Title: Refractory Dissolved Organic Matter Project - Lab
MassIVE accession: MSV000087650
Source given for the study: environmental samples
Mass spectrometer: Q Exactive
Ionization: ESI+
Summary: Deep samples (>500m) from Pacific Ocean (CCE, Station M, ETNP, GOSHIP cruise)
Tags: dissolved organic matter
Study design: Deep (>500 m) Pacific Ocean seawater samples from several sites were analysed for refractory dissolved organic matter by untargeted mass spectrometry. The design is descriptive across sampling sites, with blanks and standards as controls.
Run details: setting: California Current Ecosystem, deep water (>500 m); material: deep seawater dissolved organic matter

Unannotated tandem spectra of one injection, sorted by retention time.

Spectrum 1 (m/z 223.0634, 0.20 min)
                  mz    RelativeIntensity
-----------------------------------------
              52.047                 0.09
              55.059                 0.09
              57.086                 0.09
              65.013                 0.07
              69.102                 0.07
              89.860                 0.07
             103.849                 0.08
             116.865                 0.09
             122.084                 0.08
             163.075                 0.23
             163.112                 0.10
             177.055                 0.14
             177.091                 0.10
             205.087                 0.15
             223.061                 1.00

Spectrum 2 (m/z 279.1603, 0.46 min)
                  mz    RelativeIntensity
-----------------------------------------
              77.998                 0.23
             149.023                 1.00
             152.022                 0.28
             167.032                 0.45
             173.095                 0.31
             191.106                 0.48
             219.101                 0.45
             233.117                 0.51
             236.887                 0.22
             279.158                 0.60

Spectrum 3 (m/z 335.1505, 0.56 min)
                  mz    RelativeIntensity
-----------------------------------------
              90.976                 1.00
             198.956                 0.05
             204.956                 0.04
             220.934                 0.10
             234.961                 0.06
             238.945                 0.05
             256.956                 0.03
             284.940                 0.15
             335.148                 0.07

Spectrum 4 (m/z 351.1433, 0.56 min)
                  mz    RelativeIntensity
-----------------------------------------
              52.995                 0.04
              90.976                 1.00
             112.100                 0.04
             117.001                 0.05
             166.915                 0.13
             185.026                 0.04
             232.928                 0.04
             250.939                 0.14
             259.134                 0.04
             280.284                 0.05
             282.903                 0.07
             296.934                 0.04
             300.918                 0.12
             351.143                 0.68

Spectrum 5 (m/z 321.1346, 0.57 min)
                  mz    RelativeIntensity
-----------------------------------------
              66.885                 0.03
              90.976                 0.69
             142.005                 0.03
             164.920                 0.15
             172.964                 0.03
             184.888                 0.07
             204.957                 0.11
             206.954                 0.07
             261.912                 0.03
             275.127                 0.04
             277.137                 0.03
             283.058                 0.04
             321.132                 1.00

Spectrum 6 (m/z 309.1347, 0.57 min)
                  mz    RelativeIntensity
-----------------------------------------
              51.949                 0.06
              65.033                 0.07
              88.057                 0.06
              90.976                 0.23
             106.981                 0.06
             145.004                 0.07
             148.951                 0.07
             149.177                 0.06
             164.920                 1.00
             166.915                 0.72
             172.956                 0.12
             192.239                 0.08
             284.340                 0.08
             309.131                 0.95

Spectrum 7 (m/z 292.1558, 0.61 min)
                  mz    RelativeIntensity
-----------------------------------------
             291.139                 0.01
             291.174                 0.02
             292.032                 0.03
             292.059                 0.01
             292.091                 0.01
             292.120                 0.29
             292.156                 1.00
             292.192                 0.56
             292.227                 0.01

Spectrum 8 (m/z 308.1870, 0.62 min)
                  mz    RelativeIntensity
-----------------------------------------
             307.129                 0.05
             307.167                 0.10
             307.205                 0.03
             308.113                 0.09
             308.149                 0.37
             308.184                 1.00
             308.220                 0.12
             308.251                 0.01

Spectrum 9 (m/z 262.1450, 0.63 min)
                  mz    RelativeIntensity
-----------------------------------------
             244.134                 0.01
             262.143                 1.00

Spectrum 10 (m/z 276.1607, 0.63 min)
                  mz    RelativeIntensity
-----------------------------------------
             276.001                 0.01
             276.095                 0.04
             276.122                 0.31
             276.158                 1.00
             276.193                 0.22

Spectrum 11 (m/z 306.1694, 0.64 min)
                  mz    RelativeIntensity
-----------------------------------------
             288.160                 0.01
             306.170                 1.00

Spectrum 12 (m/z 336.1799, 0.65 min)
                  mz    RelativeIntensity
-----------------------------------------
             318.169                 0.01
             336.180                 1.00

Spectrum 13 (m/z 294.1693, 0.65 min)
                  mz    RelativeIntensity
-----------------------------------------
             248.090                 0.01
             248.126                 0.01
             262.107                 0.01
             276.083                 0.01
             276.122                 0.02
             276.161                 0.01
             277.119                 0.01
             294.171                 1.00

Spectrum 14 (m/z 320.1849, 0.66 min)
                  mz    RelativeIntensity
-----------------------------------------
             319.167                 0.02
             319.206                 0.01
             320.066                 0.02
             320.113                 0.03
             320.149                 0.29
             320.185                 1.00
             320.221                 0.36
             320.257                 0.01

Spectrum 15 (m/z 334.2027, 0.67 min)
                  mz    RelativeIntensity
-----------------------------------------
             288.125                 0.01
             289.122                 0.01
             306.134                 0.01
             316.083                 0.01
             316.120                 0.02
             316.153                 0.02
             316.192                 0.01
             334.201                 1.00

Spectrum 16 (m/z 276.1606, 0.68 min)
                  mz    RelativeIntensity
-----------------------------------------
             230.080                 0.01
             230.116                 0.01
             248.089                 0.01
             258.112                 0.02
             258.149                 0.01
             259.106                 0.01
             276.159                 1.00

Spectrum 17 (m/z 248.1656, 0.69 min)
                  mz    RelativeIntensity
-----------------------------------------
              62.040                 0.01
             220.096                 0.01
             230.082                 0.01
             230.117                 0.01
             230.154                 0.01
             248.164                 1.00

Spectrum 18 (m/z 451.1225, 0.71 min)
                  mz    RelativeIntensity
-----------------------------------------
              84.037                 0.02
             148.862                 0.02
             232.152                 0.04
             253.081                 0.02
             255.100                 0.02
             271.094                 0.03
             281.078                 0.02
             283.092                 0.02
             293.119                 0.02
             309.115                 0.02
             325.110                 0.02
             329.108                 0.02
             331.124                 0.03
             341.108                 0.03
             343.127                 0.04
             348.255                 0.02
             359.114                 0.07
             362.126                 0.03
             363.112                 0.04
             369.102                 0.05
             373.137                 0.04
             379.959                 0.02
             387.111                 0.10
             387.154                 0.04
             389.122                 0.10
             391.108                 0.05
             391.150                 0.04
             402.313                 0.04
             405.123                 0.12
             406.156                 0.03
             407.137                 0.06
             415.115                 0.06
             419.105                 0.04
             433.112                 0.23
             433.160                 0.10
             451.124                 1.00

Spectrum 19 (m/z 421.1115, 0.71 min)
                  mz    RelativeIntensity
-----------------------------------------
              77.970                 0.02
             108.899                 0.02
             111.043                 0.02
             130.850                 0.03
             136.966                 0.02
             138.055                 0.02
             214.751                 0.02
             285.113                 0.02
             295.058                 0.02
             297.114                 0.02
             301.108                 0.04
             315.090                 0.04
             329.104                 0.05
             331.129                 0.02
             341.103                 0.02
             347.120                 0.05
             357.100                 0.06
             357.140                 0.04
             358.100                 0.02
             359.119                 0.06
             361.099                 0.05
             361.139                 0.04
             375.114                 0.10
             375.157                 0.05
             377.128                 0.06
             379.117                 0.03
             385.102                 0.07
             385.139                 0.03
             393.127                 0.04
             396.248                 0.02
             403.103                 0.21
             403.153                 0.16
             404.100                 0.02
             404.147                 0.02
             416.848                 0.03
             421.112                 1.00

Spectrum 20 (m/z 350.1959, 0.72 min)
                  mz    RelativeIntensity
-----------------------------------------
              84.982                 0.01
             115.977                 0.01
             156.064                 0.01
             199.939                 0.01
             202.085                 0.01
             220.954                 0.01
             244.094                 0.01
             260.091                 0.01
             262.104                 0.01
             276.089                 0.01
             276.123                 0.01
             286.071                 0.01
             286.106                 0.02
             289.114                 0.01
             290.065                 0.01
             290.102                 0.02
             290.140                 0.01
             298.108                 0.01
             304.081                 0.01
             304.118                 0.03
             305.110                 0.01
             305.147                 0.01
             306.097                 0.01
             314.066                 0.01
             314.102                 0.01
             318.134                 0.01
             322.128                 0.01
             329.332                 0.01
             332.077                 0.02
             332.114                 0.07
             332.152                 0.02
             332.186                 0.01
             333.105                 0.02
             333.143                 0.01
             347.204                 0.01
             350.195                 1.00

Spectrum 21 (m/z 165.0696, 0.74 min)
                  mz    RelativeIntensity
-----------------------------------------
             109.064                 0.01
             109.101                 0.01
             119.085                 0.01
             123.044                 0.01
             123.080                 0.01
             137.060                 0.01
             137.096                 0.01
             147.080                 0.01
             165.069                 1.00

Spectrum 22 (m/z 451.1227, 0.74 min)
                  mz    RelativeIntensity
-----------------------------------------
              55.061                 0.04
              65.920                 0.05
              80.066                 0.05
             101.916                 0.05
             111.846                 0.05
             112.871                 0.06
             148.954                 0.05
             191.968                 0.05
             313.857                 0.05
             387.115                 0.11
             405.129                 0.09
             407.098                 0.06
             415.109                 0.13
             433.116                 0.25
             439.170                 0.05
             445.147                 0.06
             451.125                 1.00

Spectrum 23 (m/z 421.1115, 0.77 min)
                  mz    RelativeIntensity
-----------------------------------------
              51.963                 0.04
              59.986                 0.04
              68.924                 0.04
              70.877                 0.04
              84.961                 0.04
             122.956                 0.05
             136.063                 0.05
             179.839                 0.04
             204.841                 0.04
             280.711                 0.05
             312.741                 0.04
             313.114                 0.05
             357.102                 0.11
             359.118                 0.07
             375.077                 0.08
             375.120                 0.09
             403.106                 0.20
             403.149                 0.09
             421.113                 1.00

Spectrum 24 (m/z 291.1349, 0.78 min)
                  mz    RelativeIntensity
-----------------------------------------
              64.944                 0.40
              70.976                 0.55
             174.223                 0.46
             246.116                 1.00
             247.107                 0.63
             250.972                 0.56
             274.109                 0.87

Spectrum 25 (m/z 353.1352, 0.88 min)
                  mz    RelativeIntensity
-----------------------------------------
              87.062                 0.01
             160.068                 0.01
             189.091                 0.02
             203.069                 0.02
             220.097                 0.01
             232.096                 0.02
             245.093                 0.02
             261.088                 0.01
             263.104                 0.02
             264.089                 0.02
             275.098                 0.01
             279.099                 0.01
             289.085                 0.04
             289.120                 0.03
             291.099                 0.03
             291.135                 0.02
             293.079                 0.01
             293.115                 0.05
             307.097                 0.08
             307.125                 0.08
             308.114                 0.01
             309.109                 0.03
             309.148                 0.02
             311.125                 0.02
             317.076                 0.02
             317.114                 0.04
             318.098                 0.02
             321.112                 0.02
             325.108                 0.02
             325.146                 0.02
             335.088                 0.14
             335.126                 0.20
             335.162                 0.04
             336.073                 0.01
             336.110                 0.03
             353.137                 1.00

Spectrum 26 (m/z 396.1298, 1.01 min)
                  mz    RelativeIntensity
-----------------------------------------
             133.851                 0.05
             134.021                 0.05
             158.919                 0.07
             194.999                 0.06
             222.076                 0.06
             246.112                 0.06
             287.091                 0.06
             289.116                 0.11
             290.101                 0.12
             305.111                 0.10
             307.129                 0.13
             315.090                 0.05
             317.115                 0.12
             319.094                 0.08
             323.126                 0.14
             333.108                 0.32
             334.092                 0.12
             335.124                 0.10
             337.105                 0.21
             337.142                 0.08
             343.093                 0.08
             351.081                 0.09
             351.119                 0.43
             351.158                 0.06
             352.102                 0.10
             353.138                 0.06
             353.176                 0.09
             361.103                 0.27
             361.141                 0.15
             362.088                 0.06
             362.123                 0.08
             372.134                 0.05
             379.114                 1.00
             379.152                 0.31
             380.096                 0.14
             380.136                 0.08

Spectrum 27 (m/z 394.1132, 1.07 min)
                  mz    RelativeIntensity
-----------------------------------------
             152.024                 0.06
             257.081                 0.12
             287.101                 0.10
             290.104                 0.06
             303.094                 0.09
             304.117                 0.06
             305.113                 0.14
             305.148                 0.06
             306.096                 0.09
             307.129                 0.17
             313.111                 0.09
             317.075                 0.09
             317.114                 0.14
             321.108                 0.12
             322.091                 0.09
             331.091                 0.27
             331.123                 0.28
             332.114                 0.06
             333.110                 0.19
             333.146                 0.11
             335.089                 0.13
             335.125                 0.40
             336.109                 0.06
             341.111                 0.11
             349.103                 0.56
             349.141                 0.30
             350.128                 0.11
             351.118                 0.09
             351.156                 0.12
             359.084                 0.29
             359.123                 0.25
             360.111                 0.12
             363.118                 0.09
             377.094                 0.74
             377.135                 1.00
             378.115                 0.20

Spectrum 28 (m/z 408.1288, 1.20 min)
                  mz    RelativeIntensity
-----------------------------------------
              74.036                 0.07
             107.050                 0.06
             126.055                 0.06
             149.993                 0.07
             183.925                 0.06
             210.235                 0.08
             229.086                 0.06
             283.096                 0.09
             293.958                 0.06
             299.093                 0.08
             301.116                 0.12
             302.103                 0.09
             317.107                 0.12
             319.129                 0.06
             321.109                 0.10
             327.091                 0.13
             329.111                 0.10
             331.091                 0.09
             335.090                 0.08
             335.126                 0.12
             339.117                 0.06
             345.105                 0.29
             346.095                 0.13
             347.123                 0.15
             348.111                 0.10
             349.103                 0.24
             349.142                 0.10
             363.116                 0.56
             363.154                 0.13
             364.105                 0.10
             364.141                 0.09
             373.104                 0.31
             373.144                 0.11
             391.110                 1.00
             391.155                 0.47
             392.105                 0.11

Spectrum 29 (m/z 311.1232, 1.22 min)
                  mz    RelativeIntensity
-----------------------------------------
             109.025                 0.02
             124.076                 0.02
             168.066                 0.01
             178.882                 0.01
             191.070                 0.01
             192.827                 0.01
             204.103                 0.01
             206.081                 0.01
             209.095                 0.02
             217.798                 0.01
             220.096                 0.01
             221.130                 0.02
             222.114                 0.02
             223.110                 0.01
             237.091                 0.02
             239.108                 0.02
             247.109                 0.03
             248.093                 0.03
             249.123                 0.02
             250.109                 0.03
             251.106                 0.03
             251.139                 0.02
             265.084                 0.03
             265.119                 0.12
             265.156                 0.01
             266.103                 0.04
             267.098                 0.02
             267.135                 0.04
             275.104                 0.04
             276.089                 0.02
             283.133                 0.03
             293.080                 0.05
             293.115                 0.21
             293.152                 0.04
             294.095                 0.05
             311.127                 1.00

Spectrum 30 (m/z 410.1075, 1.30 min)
                  mz    RelativeIntensity
-----------------------------------------
              52.919                 0.07
              60.019                 0.09
              72.061                 0.07
             124.074                 0.07
             182.081                 0.12
             243.067                 0.08
             257.080                 0.09
             291.094                 0.08
             305.113                 0.16
             319.086                 0.10
             321.143                 0.09
             323.124                 0.13
             329.112                 0.18
             330.096                 0.12
             331.130                 0.09
             333.108                 0.24
             337.103                 0.13
             339.087                 0.09
             347.087                 0.21
             347.125                 0.53
             349.141                 0.18
             351.121                 0.32
             357.103                 0.14
             365.097                 0.34
             365.136                 0.78
             375.082                 0.19
             375.117                 0.49
             379.116                 0.12
             393.092                 0.29
             393.130                 1.00
             393.166                 0.14
             394.116                 0.13
             398.833                 0.09
